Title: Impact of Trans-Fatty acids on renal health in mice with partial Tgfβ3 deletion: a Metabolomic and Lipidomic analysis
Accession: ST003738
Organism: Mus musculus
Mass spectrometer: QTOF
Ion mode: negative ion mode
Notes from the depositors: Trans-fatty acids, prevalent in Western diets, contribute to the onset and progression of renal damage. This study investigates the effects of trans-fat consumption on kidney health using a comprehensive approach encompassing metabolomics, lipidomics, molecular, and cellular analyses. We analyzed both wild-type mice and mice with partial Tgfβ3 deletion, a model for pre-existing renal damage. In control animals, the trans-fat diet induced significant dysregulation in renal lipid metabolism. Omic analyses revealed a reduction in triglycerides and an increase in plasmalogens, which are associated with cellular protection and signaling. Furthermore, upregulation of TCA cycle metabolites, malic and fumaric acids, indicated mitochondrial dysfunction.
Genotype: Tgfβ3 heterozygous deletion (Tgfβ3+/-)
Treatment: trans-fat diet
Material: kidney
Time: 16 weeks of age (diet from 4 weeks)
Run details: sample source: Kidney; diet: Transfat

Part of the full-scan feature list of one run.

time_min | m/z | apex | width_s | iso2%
13.76 | 814.553 | 9.3e2 | 31 | -
13.76 | 1116.485 | 9.2e2 | 13 | -
13.78 | 980.510 | 2.7e3 | 49 | -
13.78 | 793.529 | 2.0e3 | 47 | -
13.78 | 812.482 | 1.1e3 | 11 | -
13.78 | 970.531 | 1.0e3 | 29 | -
13.78 | 242.985 | 9.6e2 | 46 | -
13.78 | 376.928 | 9.0e2 | 40 | -
13.80 | 108.989 | 1.1e3 | 45 | -
13.81 | 822.540 | 2.4e3 | 17 | -
13.81 | 850.486 | 1.5e3 | 18 | -
13.81 | 225.007 | 1.3e3 | 10 | -
13.81 | 68.996 | 1.0e3 | 39 | -
13.81 | 927.516 | 9.8e2 | 21 | -
13.81 | 342.979 | 8.9e2 | 42 | -
13.83 | 902.546 | 2.9e3 | 38 | -
13.83 | 942.470 | 2.1e3 | 21 | -
13.83 | 852.489 | 1.4e3 | 21 | -
13.83 | 950.492 | 1.2e3 | 38 | -
13.85 | 951.420 | 1.2e3 | 21 | -
13.88 | 868.465 | 2.3e3 | 20 | 38
13.88 | 838.433 | 1.4e3 | 16 | -
13.88 | 837.574 | 1.4e3 | 24 | -
13.88 | 936.455 | 1.3e3 | 19 | -
13.88 | 150.010 | 1.1e3 | 293 | -
13.90 | 943.476 | 1.2e3 | 22 | -
13.90 | 872.485 | 1.1e3 | 17 | -
13.90 | 965.529 | 1.1e3 | 32 | -
13.91 | 979.508 | 2.7e3 | 35 | -
13.91 | 952.424 | 1.5e3 | 21 | -
13.91 | 933.517 | 1.2e3 | 36 | -
13.91 | 860.438 | 9.0e2 | 11 | -
13.93 | 836.481 | 1.7e3 | 21 | -
13.93 | 255.233 | 1.1e3 | 89 | -
13.95 | 952.516 | 2.0e3 | 32 | -
13.95 | 937.608 | 1.8e3 | 12 | -
13.95 | 794.528 | 1.7e3 | 38 | -
13.95 | 1008.530 | 1.0e3 | 41 | -
13.95 | 1019.501 | 1.0e3 | 34 | -
13.96 | 1000.525 | 2.0e3 | 13 | -
13.96 | 1000.042 | 1.5e3 | 14 | -
13.96 | 957.516 | 1.3e3 | 39 | -
13.96 | 975.501 | 9.6e2 | 51 | -
13.98 | 1004.511 | 1.6e3 | 33 | -
13.98 | 1024.503 | 1.4e3 | 33 | -
13.98 | 946.514 | 9.3e2 | 19 | -
14.00 | 951.518 | 3.2e3 | 29 | -
14.00 | 972.491 | 1.7e3 | 30 | -
14.00 | 1040.479 | 1.1e3 | 26 | -
14.00 | 1001.508 | 9.6e2 | 31 | -
14.00 | 1023.044 | 9.2e2 | 12 | -
14.01 | 854.528 | 2.5e3 | 26 | -
14.01 | 956.514 | 1.9e3 | 49 | -
14.01 | 1013.495 | 9.6e2 | 12 | -
14.03 | 816.533 | 2.7e3 | 29 | -
14.03 | 1030.520 | 2.2e3 | 27 | -
14.03 | 123.004 | 1.1e3 | 51 | -
14.03 | 1085.473 | 1.0e3 | 31 | -
14.05 | 683.442 | 1.1e3 | 16 | -
14.06 | 696.497 | 2.5e3 | 39 | -
14.06 | 855.531 | 1.4e3 | 34 | -
14.06 | 916.539 | 1.3e3 | 66 | -
14.06 | 888.512 | 1.1e3 | 45 | -
14.06 | 989.519 | 1.0e3 | 20 | -
14.06 | 1061.474 | 8.9e2 | 37 | -
14.08 | 963.537 | 3.1e3 | 29 | -
14.08 | 939.536 | 2.8e3 | 34 | -
14.08 | 932.515 | 2.1e3 | 34 | -
14.08 | 832.558 | 2.1e3 | 17 | -
14.08 | 1006.521 | 2.1e3 | 35 | -
14.08 | 948.492 | 1.8e3 | 39 | -
14.08 | 879.588 | 1.4e3 | 23 | -
14.08 | 1001.517 | 1.0e3 | 12 | -
14.10 | 1003.512 | 2.6e3 | 30 | -
14.10 | 812.521 | 9.4e2 | 10 | -
14.10 | 1020.498 | 9.1e2 | 19 | -
14.11 | 974.493 | 1.4e3 | 35 | -
14.13 | 940.537 | 2.0e3 | 32 | -
14.13 | 733.545 | 1.3e3 | 13 | -
14.15 | 900.574 | 2.6e3 | 16 | -
14.15 | 1007.528 | 1.5e3 | 37 | -
14.15 | 707.443 | 1.4e3 | 16 | -
14.15 | 1016.479 | 1.1e3 | 33 | -
14.15 | 299.937 | 9.8e2 | 22 | -
14.15 | 370.002 | 9.8e2 | 23 | -
14.15 | 1068.490 | 9.6e2 | 34 | -
14.15 | 889.127 | 8.8e2 | 19 | -
14.16 | 921.612 | 2.7e3 | 14 | -
14.16 | 1000.512 | 1.6e3 | 16 | -
14.16 | 281.007 | 1.5e3 | 20 | -
14.16 | 949.494 | 1.3e3 | 33 | -
14.16 | 1074.507 | 1.0e3 | 27 | -
14.18 | 823.566 | 2.4e3 | 23 | -
14.18 | 910.616 | 1.6e3 | 15 | -
14.18 | 697.500 | 1.3e3 | 41 | -
14.18 | 1013.049 | 1.2e3 | 11 | -
14.18 | 906.491 | 1.1e3 | 24 | -
14.18 | 1036.553 | 1.0e3 | 8 | -
14.18 | 806.985 | 8.9e2 | 198 | -
14.18 | 1129.461 | 8.8e2 | 32 | -
14.18 | 254.936 | 8.8e2 | 20 | -
14.20 | 838.500 | 3.0e3 | 22 | -
14.20 | 798.560 | 1.9e3 | 16 | -
14.20 | 819.543 | 1.9e3 | 59 | -
14.20 | 799.573 | 1.1e3 | 15 | -
14.20 | 244.972 | 9.4e2 | 29 | -
14.20 | 921.561 | 9.4e2 | 8 | -
14.21 | 787.569 | 2.7e3 | 25 | -
14.21 | 125.873 | 2.6e3 | 21 | -
14.21 | 149.907 | 9.4e2 | 14 | -
14.21 | 946.537 | 9.1e2 | 8 | -
14.21 | 97.932 | 8.8e2 | 10 | -
14.21 | 1017.483 | 8.8e2 | 33 | -
14.23 | 126.881 | 1.1e3 | 6 | -
14.23 | 533.019 | 9.9e2 | 25 | -
14.23 | 815.505 | 9.0e2 | 12 | -
14.23 | 242.943 | 8.7e2 | 14 | -
14.25 | 858.559 | 3.1e3 | 20 | -
14.25 | 804.479 | 1.4e3 | 48 | -
14.25 | 888.450 | 1.0e3 | 20 | -
14.25 | 962.134 | 9.1e2 | 86 | -
14.26 | 924.496 | 3.8e3 | 27 | -
14.26 | 933.448 | 2.1e3 | 12 | 50
14.26 | 945.564 | 1.5e3 | 24 | -
14.26 | 922.506 | 1.1e3 | 25 | -
14.26 | 68.996 | 1.0e3 | 10 | -
14.26 | 872.470 | 8.9e2 | 15 | -
14.28 | 1000.942 | 1.7e3 | 326 | -
14.28 | 918.474 | 1.4e3 | 28 | -
14.30 | 828.094 | 1.8e3 | 10 | -
14.30 | 992.482 | 1.6e3 | 30 | 41
14.30 | 1002.439 | 9.6e2 | 9 | -
14.30 | 986.466 | 8.9e2 | 12 | -
14.31 | 944.562 | 2.6e3 | 22 | -
14.33 | 837.564 | 1.9e3 | 14 | -
14.33 | 870.481 | 1.2e3 | 30 | -
14.33 | 831.529 | 1.0e3 | 4 | -
14.33 | 715.574 | 1.0e3 | 13 | -
14.33 | 1000.501 | 8.8e2 | 11 | -
14.35 | 908.515 | 1.9e3 | 18 | 54
14.35 | 981.940 | 1.2e3 | 373 | -
14.35 | 759.503 | 1.1e3 | 41 | -
14.36 | 885.450 | 1.8e3 | 26 | -
14.36 | 922.496 | 9.4e2 | 15 | -
14.38 | 673.500 | 1.6e3 | 25 | -
14.40 | 876.498 | 2.7e3 | 30 | -
14.40 | 834.626 | 1.9e3 | 15 | -
14.40 | 886.452 | 1.7e3 | 25 | -
14.40 | 1024.932 | 1.2e3 | 333 | -
14.40 | 281.248 | 1.0e3 | 25 | -
14.43 | 927.497 | 1.8e3 | 33 | -
14.43 | 896.476 | 1.4e3 | 31 | -
14.43 | 923.498 | 1.2e3 | 35 | -
14.45 | 299.027 | 2.2e3 | 212 | -
14.45 | 297.047 | 2.1e3 | 231 | -
14.45 | 878.507 | 2.0e3 | 26 | -
14.45 | 225.007 | 1.4e3 | 56 | -
14.45 | 914.454 | 1.2e3 | 33 | -
14.45 | 892.536 | 1.0e3 | 41 | -
14.46 | 955.509 | 2.4e3 | 33 | -
14.46 | 962.468 | 2.0e3 | 30 | 32
14.46 | 788.622 | 1.8e3 | 7 | -
14.46 | 1498.085 | 1.0e3 | 21 | 51
14.48 | 303.233 | 2.3e3 | 22 | -
14.48 | 926.498 | 2.3e3 | 38 | -
14.48 | 951.461 | 1.5e3 | 22 | -
14.48 | 966.498 | 9.0e2 | 22 | -
14.48 | 916.456 | 8.8e2 | 23 | -
14.50 | 902.507 | 2.0e3 | 29 | -
14.50 | 863.502 | 1.7e3 | 27 | -
14.50 | 941.477 | 1.1e3 | 17 | -
14.50 | 884.476 | 1.1e3 | 6 | -
14.51 | 864.448 | 2.4e3 | 26 | -
14.51 | 872.489 | 1.1e3 | 27 | -
14.53 | 977.435 | 2.0e3 | 27 | -
14.53 | 782.566 | 1.6e3 | 29 | -
14.53 | 899.508 | 1.3e3 | 23 | -
14.55 | 862.499 | 3.1e3 | 27 | -
14.55 | 758.498 | 2.3e3 | 41 | -
14.55 | 1023.437 | 1.1e3 | 29 | -
14.55 | 822.482 | 1.1e3 | 28 | -
14.56 | 968.485 | 2.7e3 | 30 | 31
14.56 | 978.440 | 2.3e3 | 28 | 37
14.56 | 976.502 | 1.4e3 | 48 | -
14.56 | 946.492 | 1.1e3 | 28 | -
14.56 | 848.488 | 9.3e2 | 24 | -
14.56 | 953.449 | 8.8e2 | 32 | -
14.58 | 898.504 | 2.4e3 | 32 | -
14.58 | 849.499 | 1.1e3 | 28 | -
14.58 | 1046.426 | 1.1e3 | 30 | -
14.58 | 952.468 | 1.1e3 | 9 | -
14.58 | 879.507 | 1.0e3 | 28 | -
14.60 | 898.562 | 2.5e3 | 31 | -
14.60 | 769.543 | 2.1e3 | 56 | -
14.60 | 74.991 | 1.1e3 | 196 | -
14.60 | 866.456 | 9.2e2 | 39 | -
14.61 | 905.548 | 8.9e2 | 25 | -
14.63 | 958.527 | 1.1e3 | 58 | -
14.63 | 1036.471 | 8.7e2 | 30 | -
14.65 | 991.036 | 2.7e3 | 14 | -
